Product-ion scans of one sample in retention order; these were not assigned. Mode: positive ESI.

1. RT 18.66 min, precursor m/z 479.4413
125.000(21.36)
156.056(13.97)
160.194(10.11)
163.015(25.09)
164.018(11.92)
181.025(18.34)
181.085(9.20)
184.073(19.78)
223.110(8.58)
250.987(9.38)
309.227(9.05)
340.160(9.46)
365.270(7.31)
420.257(100.00)
421.259(14.54)

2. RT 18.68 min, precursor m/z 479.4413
251.220(68.99)
252.223(100.00)
420.379(15.00)
461.469(23.94)
462.447(4.37)

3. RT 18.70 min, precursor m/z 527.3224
135.083(4.87)
191.091(50.05)
369.293(4.35)
398.263(35.86)
422.360(5.11)
454.172(43.65)
455.485(6.40)
464.036(4.28)
495.358(4.87)
509.410(100.00)
510.433(71.04)

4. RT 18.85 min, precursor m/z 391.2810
70.976(12.84)
113.080(28.20)
148.949(100.00)
166.960(16.15)
183.110(4.80)
261.173(13.07)
279.119(87.70)
321.297(10.97)
331.243(5.88)
335.310(5.68)
345.322(5.77)
359.283(4.95)
373.280(56.05)
374.293(9.20)

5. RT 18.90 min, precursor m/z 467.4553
228.191(67.92)
240.191(100.00)
353.211(16.81)
354.059(9.27)
407.410(7.70)
421.458(4.64)
431.432(6.32)
449.349(23.68)
450.388(8.28)
451.436(8.38)

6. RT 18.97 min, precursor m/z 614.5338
140.041(4.39)
460.468(12.25)
475.457(30.54)
501.511(10.25)
502.476(100.00)

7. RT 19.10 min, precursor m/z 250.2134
95.111(4.20)
108.958(7.37)
110.110(4.58)
121.057(5.51)
123.145(6.57)
124.095(7.20)
133.078(6.05)
149.155(5.11)
150.182(6.57)
152.099(6.45)
164.111(4.53)
177.088(4.80)
180.169(9.62)
190.153(6.71)
194.090(7.29)
204.251(14.65)
206.233(7.53)
208.247(17.47)
208.992(5.54)
215.051(9.50)
232.240(100.00)
233.272(24.02)

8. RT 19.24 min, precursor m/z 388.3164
98.095(6.48)
111.922(30.76)
129.932(15.34)
140.106(19.15)
146.008(5.62)
179.863(8.18)
208.901(7.56)
235.166(100.00)
235.290(5.49)
261.184(6.27)
275.197(7.52)
300.231(8.10)
317.245(10.44)
320.748(5.62)
363.954(6.09)
374.263(12.30)
378.763(7.01)
388.319(57.18)

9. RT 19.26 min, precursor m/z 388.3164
225.180(6.81)
235.167(8.29)
258.189(7.37)
261.199(5.72)
267.133(5.63)
275.323(8.56)
277.029(4.83)
305.081(4.06)
315.126(6.62)
325.203(11.09)
326.332(4.75)
328.247(14.44)
332.301(15.23)
333.080(4.66)
342.282(17.76)
343.222(17.70)
345.093(5.40)
346.373(6.76)
353.172(8.31)
354.405(9.31)
370.326(37.74)
371.261(100.00)
372.377(10.55)
374.378(18.12)

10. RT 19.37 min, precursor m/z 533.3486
120.981(8.68)
219.236(9.55)
238.762(11.01)
313.212(32.81)
320.230(8.10)
335.013(15.23)
363.359(20.02)
371.728(8.42)
377.390(14.20)
384.329(9.41)
391.407(22.30)
392.362(91.26)
393.248(13.66)
403.458(9.53)
407.495(15.16)
409.307(8.94)
413.346(11.60)
462.370(9.33)
475.335(18.59)
489.432(14.69)
496.461(11.94)
497.252(34.45)
498.432(21.01)
502.999(20.09)
515.581(100.00)
516.452(32.67)
524.452(29.08)
525.351(20.79)

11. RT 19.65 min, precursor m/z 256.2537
219.219(7.86)
220.196(14.98)
221.195(52.00)
238.216(23.62)
239.216(100.00)

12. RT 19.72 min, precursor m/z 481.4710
228.232(6.04)
339.289(11.83)
340.292(100.00)

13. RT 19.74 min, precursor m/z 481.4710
228.216(42.09)
254.241(100.00)
339.334(10.87)
340.320(77.93)
463.403(12.45)

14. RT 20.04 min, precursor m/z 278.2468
95.085(5.99)
109.101(10.15)
123.117(11.24)
135.117(6.22)
137.132(8.88)
149.132(6.77)
163.148(9.01)
177.163(5.79)
243.210(34.60)
261.221(100.00)

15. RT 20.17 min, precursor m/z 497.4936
104.107(48.78)
105.110(10.63)
184.073(100.00)
185.077(23.47)
242.945(6.19)
243.251(4.97)
243.943(5.22)
244.941(9.10)
364.018(6.84)
365.022(5.65)
479.332(16.16)

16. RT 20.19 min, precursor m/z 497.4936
184.012(12.50)
185.070(7.79)
237.190(4.52)
242.222(27.29)
243.259(60.35)
244.242(27.00)
254.231(55.86)
255.202(100.00)
256.209(55.96)
437.392(8.08)
479.403(70.51)
480.476(11.23)

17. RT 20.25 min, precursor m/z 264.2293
85.068(8.39)
109.099(6.24)
110.138(5.08)
113.062(6.32)
123.100(11.51)
124.059(14.64)
135.035(20.83)
136.038(10.35)
138.125(8.37)
141.915(5.02)
149.029(16.27)
149.993(8.18)
151.111(9.12)
152.055(15.00)
162.093(7.81)
163.182(18.76)
164.120(10.79)
165.125(7.65)
166.159(6.73)
175.149(16.75)
176.167(19.46)
179.222(4.77)
180.223(16.15)
207.167(5.10)
208.233(28.20)
222.249(11.98)
246.232(100.00)
247.202(15.91)

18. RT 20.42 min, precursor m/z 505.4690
145.189(14.46)
152.178(15.28)
153.852(17.20)
155.166(20.01)
170.013(14.54)
184.073(100.00)
198.974(20.09)
262.240(16.28)
264.230(43.62)
300.948(15.80)
314.319(17.86)
401.185(14.22)

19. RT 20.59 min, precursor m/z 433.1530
171.053(6.48)
215.081(8.70)
223.025(6.38)
245.047(6.51)
271.183(14.40)
279.084(27.88)
321.038(26.73)
335.171(100.00)
377.112(90.92)
398.363(5.12)
415.306(4.70)
416.354(13.35)

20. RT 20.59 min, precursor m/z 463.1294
108.905(51.35)
123.118(55.16)
128.952(100.00)
183.038(51.87)
235.934(54.51)
249.862(56.91)
318.238(93.31)
335.189(61.60)
363.126(64.70)

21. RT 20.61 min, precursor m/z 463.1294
193.080(5.61)
221.267(4.19)
255.199(9.26)
318.318(7.04)
319.291(5.15)
361.262(7.13)
378.169(5.62)
403.379(15.44)
405.354(9.99)
407.269(5.32)
409.342(5.27)
417.392(12.35)
419.301(14.54)
420.380(12.56)
427.423(10.78)
431.408(5.94)
444.422(20.81)
445.399(100.00)
446.207(20.19)

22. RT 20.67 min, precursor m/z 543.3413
174.087(11.69)
215.236(27.10)
229.093(10.74)
237.100(18.81)
261.056(9.11)
278.189(8.56)
315.262(19.35)
361.387(11.68)
390.389(8.83)
411.447(13.49)
416.285(9.80)
421.429(15.38)
431.432(15.38)
441.348(14.31)
458.062(12.90)
465.237(12.15)
467.402(11.90)
471.440(9.61)
483.562(24.93)
485.305(59.96)
487.113(100.00)
492.433(12.52)
498.584(17.63)
499.277(10.60)
507.421(12.79)
514.172(9.85)
525.462(99.85)
526.380(57.62)

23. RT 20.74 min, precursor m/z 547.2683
194.983(4.85)
220.982(13.64)
254.151(7.49)
285.354(8.91)
292.294(4.97)
293.220(7.89)
300.296(5.80)
328.366(4.66)
360.423(5.89)
361.379(5.58)
392.452(6.71)
404.300(6.27)
435.375(6.43)
462.214(10.15)
463.032(6.40)
475.478(7.81)
481.968(4.67)
485.820(5.77)
487.444(11.57)
489.299(17.74)
490.419(11.35)
491.307(71.58)
503.524(6.05)
506.861(9.35)
511.485(10.47)
529.542(100.00)
530.564(43.60)
538.677(22.62)

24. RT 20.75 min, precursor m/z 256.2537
219.195(5.87)
220.212(8.63)
221.251(45.04)
238.267(15.70)
239.262(100.00)

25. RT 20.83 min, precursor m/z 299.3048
104.908(69.86)
127.929(59.16)
185.993(52.83)
215.142(68.58)
223.797(55.82)
243.176(67.34)
281.303(100.00)

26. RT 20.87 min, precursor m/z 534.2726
433.136(100.00)
478.248(17.86)
489.262(10.19)

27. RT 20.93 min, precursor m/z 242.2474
88.026(50.34)
102.105(100.00)
103.026(9.89)
206.182(5.30)
207.130(23.85)
224.132(16.24)

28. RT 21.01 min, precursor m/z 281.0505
184.171(4.41)
245.244(43.19)
246.304(19.26)
263.268(100.00)
264.254(42.65)

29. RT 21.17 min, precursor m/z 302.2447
81.071(4.80)
163.096(6.56)
172.932(4.63)
177.130(7.72)
189.144(5.34)
204.210(5.08)
216.997(6.29)
243.223(7.93)
285.232(100.00)
286.200(4.78)

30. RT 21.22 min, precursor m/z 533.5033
245.184(8.18)
254.192(52.78)
263.197(14.03)
280.226(100.00)
515.535(4.01)

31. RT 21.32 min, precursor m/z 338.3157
111.026(17.65)
139.042(18.79)
153.052(17.22)
167.089(36.06)
170.091(30.86)
176.186(20.95)
180.156(47.85)
185.998(56.40)
198.171(19.15)
203.098(17.76)
212.178(100.00)
214.209(34.35)
217.936(23.14)
226.160(63.92)
235.193(36.96)
237.250(41.63)
240.220(43.55)
254.322(77.10)
261.263(29.22)
266.296(33.91)
278.251(83.84)
279.302(33.67)
280.273(49.32)
281.279(23.00)
282.165(82.91)
283.779(32.89)
297.273(18.07)
302.345(98.05)

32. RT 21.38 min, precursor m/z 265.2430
81.104(11.27)
82.118(6.77)
95.118(7.18)
96.026(9.88)
109.125(13.85)
110.123(9.82)
122.139(6.81)
123.074(7.94)
124.025(13.66)
136.134(7.64)
137.066(9.33)
138.078(10.83)
148.193(5.13)
149.127(14.31)
150.152(10.91)
151.083(11.82)
152.164(8.13)
162.168(7.82)
163.158(7.76)
164.131(10.02)
165.147(10.88)
166.144(11.61)
176.216(10.04)
190.202(8.01)
208.215(6.45)
245.270(11.54)
246.240(94.24)
247.233(100.00)

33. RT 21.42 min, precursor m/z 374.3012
111.068(8.14)
149.037(8.80)
191.148(13.65)
206.265(8.13)
232.035(7.62)
245.126(10.48)
255.238(16.11)
261.276(7.38)
263.288(7.78)
266.277(7.34)
278.272(11.49)
283.247(9.71)
284.265(53.91)
301.352(13.36)
304.298(7.34)
311.115(8.70)
318.348(10.74)
319.174(30.76)
321.786(9.16)
328.309(9.04)
329.180(8.77)
331.260(11.65)
338.392(8.80)
339.315(15.71)
347.276(7.48)
356.353(100.00)
357.370(49.66)
358.109(57.93)

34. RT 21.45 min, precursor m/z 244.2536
80.991(7.42)
105.066(5.05)
107.114(6.24)
109.039(10.41)
119.048(8.89)
121.062(31.45)
135.122(31.76)
147.184(39.43)
149.063(66.26)
160.206(6.84)
161.082(100.00)
163.157(93.70)
175.098(95.61)
177.183(12.81)
189.147(58.01)
202.198(5.06)
217.172(25.34)

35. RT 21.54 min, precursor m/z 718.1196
184.060(13.38)
439.005(43.90)
504.462(4.01)
577.989(25.37)
578.689(100.00)
605.614(4.12)
658.004(4.68)
659.129(4.69)
699.740(16.89)
700.665(59.03)
701.629(15.28)

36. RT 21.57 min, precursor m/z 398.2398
123.152(4.38)
173.212(4.44)
193.058(6.34)
194.136(4.13)
205.263(4.35)
228.087(4.51)
277.974(4.54)
298.085(6.91)
299.322(11.87)
309.386(31.01)
310.215(5.35)
319.202(6.84)
321.253(6.79)
336.350(14.76)
338.269(52.73)
342.216(5.50)
345.414(11.41)
353.277(5.09)
362.395(10.68)
363.367(5.38)
380.360(100.00)
381.261(34.99)
383.409(4.71)
388.822(4.56)

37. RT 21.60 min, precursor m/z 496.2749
104.107(43.46)
184.073(100.00)
217.018(9.17)
364.019(5.40)
478.328(12.78)

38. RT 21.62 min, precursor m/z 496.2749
184.061(21.56)
216.960(80.13)
302.246(75.59)
436.387(8.44)
440.217(4.15)
478.359(100.00)
479.452(25.71)

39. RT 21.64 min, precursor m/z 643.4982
377.253(11.79)
378.261(3.82)
445.315(63.09)
475.313(9.30)
489.378(20.13)
501.378(6.18)
531.376(85.50)
557.440(21.98)
643.501(100.00)

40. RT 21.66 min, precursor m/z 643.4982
378.290(5.40)
445.364(13.43)
531.419(100.00)
557.521(11.15)

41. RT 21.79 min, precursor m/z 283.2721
246.271(10.92)
247.261(13.13)
248.265(30.44)
265.246(23.46)
266.274(100.00)

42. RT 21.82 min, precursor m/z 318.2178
99.105(6.35)
108.975(10.66)
115.049(13.94)
124.932(9.91)
134.995(10.51)
149.131(33.91)
163.118(17.10)
179.084(7.70)
191.096(7.75)
192.192(17.91)
196.218(7.67)
203.230(6.05)
206.054(16.02)
208.217(5.41)
211.232(8.50)
211.866(6.41)
221.143(20.18)
230.266(11.56)
232.863(9.29)
237.213(14.81)
246.207(10.56)
251.146(12.27)
261.278(10.81)
273.313(20.37)
276.248(19.43)
283.756(13.70)
300.367(48.46)
301.252(100.00)

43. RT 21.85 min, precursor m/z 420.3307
171.122(49.41)
266.294(20.51)
403.306(100.00)

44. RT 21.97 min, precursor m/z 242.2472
86.072(7.42)
88.092(12.83)
102.106(16.53)
107.080(10.46)
114.113(5.72)
115.982(4.32)
121.025(4.28)
153.054(14.25)
160.103(8.19)
182.171(10.54)
183.206(5.62)
184.034(12.77)
200.116(21.85)
201.004(7.13)
206.177(12.16)
207.214(43.53)
224.178(85.69)
225.165(100.00)

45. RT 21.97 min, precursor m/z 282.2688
246.256(8.95)
247.231(34.42)
264.303(24.66)
265.267(100.00)

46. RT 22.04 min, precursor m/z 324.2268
82.962(5.32)
111.133(7.36)
123.113(12.34)
124.098(5.61)
125.054(11.60)
150.123(6.21)
156.140(9.72)
170.194(13.82)
184.236(25.56)
191.115(5.92)
198.178(41.77)
207.235(6.46)
212.203(38.62)
215.122(8.34)
226.119(52.64)
226.901(9.81)
240.250(44.80)
247.118(6.46)
252.989(5.27)
254.272(55.57)
265.236(29.22)
266.279(7.70)
268.275(59.13)
281.047(6.35)
288.215(11.98)
289.202(14.18)
306.300(100.00)
307.323(30.44)

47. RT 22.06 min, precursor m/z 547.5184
245.216(6.41)
263.242(14.21)
268.274(36.06)
280.276(100.00)

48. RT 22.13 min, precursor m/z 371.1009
116.968(11.13)
149.045(5.73)
195.036(56.54)
266.999(63.09)
281.051(10.03)
285.009(100.00)
299.060(5.39)
339.037(4.13)
355.069(83.06)

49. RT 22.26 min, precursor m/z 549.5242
245.170(5.05)
263.217(5.16)
264.170(11.43)
265.161(6.12)
268.203(17.11)
269.201(34.57)
270.275(12.83)
280.194(39.60)
281.194(100.00)
282.200(45.07)
531.323(7.51)

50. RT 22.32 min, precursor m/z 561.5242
246.243(5.68)
263.225(7.40)
264.222(12.78)
265.177(6.99)
280.255(54.98)
281.246(100.00)
282.242(47.61)
526.579(4.74)
543.525(11.83)
544.539(13.85)

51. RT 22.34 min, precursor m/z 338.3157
97.100(70.03)
115.088(54.92)
116.152(53.73)
124.837(55.67)
124.862(64.70)
128.954(100.00)
157.815(59.72)
170.153(67.08)
172.006(91.47)
244.131(61.29)
296.295(74.92)
296.329(84.01)
320.281(75.61)

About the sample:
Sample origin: Homo sapiens
Mass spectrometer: LTQ Orbitrap Velos
Material: Calu-3 2B4 cells
Time: 18 hours
Method: lipidomics, positive mode
Treatment: mock infection
Data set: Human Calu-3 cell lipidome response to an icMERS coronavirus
